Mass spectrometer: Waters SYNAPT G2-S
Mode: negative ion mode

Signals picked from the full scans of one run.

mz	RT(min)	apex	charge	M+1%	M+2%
808.749	11.27	2.0e2	1	73	-
263.103	11.27	1.4e2	-	-	-
104.954	11.35	4.9e2	-	-	-
780.781	11.35	2.9e2	-	-	-
408.850	11.35	2.6e2	-	-	-
826.734	11.35	2.6e2	-	-	-
360.972	11.35	2.4e2	-	-	-
766.759	11.35	2.0e2	-	-	-
341.001	11.35	1.9e2	-	-	-
528.852	11.41	4.9e2	-	-	-
621.850	11.41	4.4e2	-	-	-
239.067	11.41	3.9e2	-	-	-
600.779	11.41	3.8e2	-	-	-
790.776	11.41	2.8e2	-	-	-
810.683	11.41	2.5e2	-	-	-
256.902	11.41	2.2e2	-	-	-
212.002	11.41	2.2e2	-	-	-
686.748	11.41	1.6e2	-	-	-
426.833	11.47	2.9e2	-	-	-
822.703	11.47	2.8e2	-	-	-
168.989	11.47	2.7e2	-	-	-
151.012	11.47	2.5e2	-	-	-
233.155	11.47	2.2e2	-	-	-
137.892	11.47	2.1e2	-	-	-
323.166	11.47	1.6e2	-	-	-
740.842	11.55	9.3e2	-	-	-
364.869	11.55	3.1e2	-	-	-
596.839	11.55	3.0e2	-	-	-
233.973	11.55	2.9e2	-	-	-
574.776	11.55	2.9e2	-	-	-
812.693	11.55	2.6e2	-	-	-
386.938	11.55	2.3e2	-	-	-
782.824	11.55	1.8e2	-	-	-
849.730	11.55	1.8e2	-	-	-
710.746	11.60	5.4e2	-	-	-
768.708	11.60	3.5e2	-	-	-
848.762	11.60	2.5e2	-	-	-
788.765	11.68	1.6e3	-	-	-
516.816	11.68	5.9e2	-	-	-
738.758	11.68	5.0e2	-	-	-
